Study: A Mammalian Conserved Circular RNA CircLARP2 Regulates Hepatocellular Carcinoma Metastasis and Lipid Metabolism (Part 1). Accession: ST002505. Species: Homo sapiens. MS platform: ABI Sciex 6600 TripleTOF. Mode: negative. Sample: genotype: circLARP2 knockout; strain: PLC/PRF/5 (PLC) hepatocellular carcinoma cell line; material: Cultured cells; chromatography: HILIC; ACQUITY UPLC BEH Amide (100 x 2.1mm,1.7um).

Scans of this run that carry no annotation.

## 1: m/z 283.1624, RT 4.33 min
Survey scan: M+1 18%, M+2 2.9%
> 70 %:
130.087
10–30 %:
61.988
≤ 10 %:
134.020 150.038 151.040

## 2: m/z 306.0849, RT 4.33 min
> 70 %:
130.089
30–70 %:
114.024
10–30 %:
71.015 84.012 144.037 156.036 186.036 216.052
≤ 10 %:
61.988 85.000 113.028 116.950 150.041 216.038

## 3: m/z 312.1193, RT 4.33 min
> 70 %:
89.023
10–30 %:
59.016 90.030 91.028 130.089 132.009
≤ 10 %:
61.016 71.008 71.017 85.007 88.042 100.042 101.026 102.045 113.027 115.024 131.094 132.098 157.026

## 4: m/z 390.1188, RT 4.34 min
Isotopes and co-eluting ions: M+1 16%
> 70 %:
164.069
30–70 %:
59.014 71.014 89.022 101.023 113.019 115.025 130.089 149.041 157.028 169.030 184.054 187.025 193.051 198.055 203.082 205.051 283.167 293.021 293.052 300.091

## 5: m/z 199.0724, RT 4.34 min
> 70 %:
101.029 116.923

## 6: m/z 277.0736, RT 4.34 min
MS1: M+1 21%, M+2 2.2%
> 70 %:
115.022 187.042
30–70 %:
157.030
10–30 %:
71.013
≤ 10 %:
59.016 85.011 89.027 127.017 164.073 186.046

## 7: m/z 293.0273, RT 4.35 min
> 70 %:
68.998 89.019 148.990
30–70 %:
90.033 98.058 108.021 112.988 114.048 133.009 148.043 150.043 165.066 172.998 202.992 220.151 265.063 293.031

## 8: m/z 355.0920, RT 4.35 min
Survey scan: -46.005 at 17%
> 70 %:
59.015 130.085
30–70 %:
89.025 131.095 132.011 156.981 225.073

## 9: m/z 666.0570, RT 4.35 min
> 70 %:
164.076
10–30 %:
100.037 119.038 147.048 666.049
≤ 10 %:
103.054 299.126 299.138

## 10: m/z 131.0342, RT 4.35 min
> 70 %:
131.092

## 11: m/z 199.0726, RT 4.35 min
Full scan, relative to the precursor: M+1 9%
> 70 %:
89.021
30–70 %:
43.017 44.999 59.010 71.010 74.027 98.058 115.021 127.020

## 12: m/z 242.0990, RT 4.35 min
> 70 %:
61.987
30–70 %:
89.027
10–30 %:
130.085
≤ 10 %:
43.018

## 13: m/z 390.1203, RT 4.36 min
> 70 %:
115.018 145.027
30–70 %:
71.014 85.028 89.026 92.927 95.018 101.023 103.053 113.022 130.090 142.049 154.049 156.033 164.075 169.027 184.062 186.042 187.038 205.049 225.067 228.066

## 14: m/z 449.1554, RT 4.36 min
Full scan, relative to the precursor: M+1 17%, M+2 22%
> 70 %:
348.106
30–70 %:
142.051 145.031 187.042 217.049 229.137 247.060 449.151
10–30 %:
85.005 130.085 168.042 203.084 228.066 246.063 273.133 280.054 318.091

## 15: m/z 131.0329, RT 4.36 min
> 70 %:
44.998 67.037

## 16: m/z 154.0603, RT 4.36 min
> 70 %:
93.045
30–70 %:
80.034

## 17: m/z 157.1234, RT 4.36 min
> 70 %:
59.014

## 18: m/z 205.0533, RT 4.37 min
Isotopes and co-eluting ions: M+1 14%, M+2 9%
> 70 %:
115.021
30–70 %:
43.004 71.016 85.008 89.026 131.091
10–30 %:
44.998 113.017 116.047

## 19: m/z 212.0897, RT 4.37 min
> 70 %:
130.087
≤ 10 %:
59.013

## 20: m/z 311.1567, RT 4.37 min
> 70 %:
89.022
30–70 %:
90.026
10–30 %:
59.014 71.015 130.090 131.089
≤ 10 %:
60.016 72.018

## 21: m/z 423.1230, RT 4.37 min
> 70 %:
164.069
10–30 %:
89.026 147.048 229.141
≤ 10 %:
100.041 101.020 103.053 119.029 121.078 130.089 137.070 155.081 158.063 172.117 183.112 189.064 192.049 192.066 203.080 255.109 273.121 315.199

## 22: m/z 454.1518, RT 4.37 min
> 70 %:
199.073 233.063
10–30 %:
89.026 113.069 130.087 155.083 187.063 187.079 225.065 241.037 449.148
≤ 10 %:
108.899 110.898 155.048 155.092 158.023 188.049 203.080 228.072 273.119

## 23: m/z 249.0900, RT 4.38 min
> 70 %:
89.026
30–70 %:
46.998 59.013 61.990 99.056 131.033 132.085 157.060

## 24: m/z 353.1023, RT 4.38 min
> 70 %:
164.073
30–70 %:
130.090 132.014
10–30 %:
59.013 89.022 131.092 147.051
≤ 10 %:
71.011 71.019 71.993 100.037 101.026 103.053 113.024 119.035 120.011 121.043 132.090

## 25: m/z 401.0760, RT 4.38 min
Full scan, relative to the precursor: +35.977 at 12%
> 70 %:
148.990
30–70 %:
89.022 130.085 132.009 221.008 357.181
10–30 %:
71.011 76.969 100.038 113.022 119.031 120.996 132.095 180.062 214.152 233.058 258.141 293.019 383.069

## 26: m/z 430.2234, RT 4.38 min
> 70 %:
430.221
30–70 %:
130.089
10–30 %:
414.252
≤ 10 %:
108.909 130.098 150.035 155.083 164.064 188.043 203.078 205.057 357.178 414.269

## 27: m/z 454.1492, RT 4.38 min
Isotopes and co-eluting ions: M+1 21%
> 70 %:
199.067 233.061
30–70 %:
130.089 430.221
10–30 %:
100.006 113.072 155.076 187.075 188.043 225.063
≤ 10 %:
74.029 164.075 283.150 323.098

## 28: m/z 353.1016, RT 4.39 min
> 70 %:
130.084 164.067
30–70 %:
59.013 89.027 132.012 147.044
10–30 %:
71.016 119.035 131.089 132.093
≤ 10 %:
58.027 60.015 61.014 71.994 72.006 85.023 86.005 91.030 100.038 101.017 101.026 142.049

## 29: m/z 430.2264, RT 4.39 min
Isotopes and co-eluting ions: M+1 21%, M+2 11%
> 70 %:
130.087
30–70 %:
145.027 187.042 217.057 307.079 408.123
10–30 %:
71.013 83.010 85.015 100.038 101.023 113.022 115.018 142.053 145.042 154.044 157.028 164.067 169.025 186.040 228.068 318.096

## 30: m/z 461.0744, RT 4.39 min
> 70 %:
345.059 430.221
30–70 %:
130.085 229.132 301.085 389.043
10–30 %:
83.030 89.019 98.022 114.036 164.065 192.062 271.039 301.061 311.066 408.123
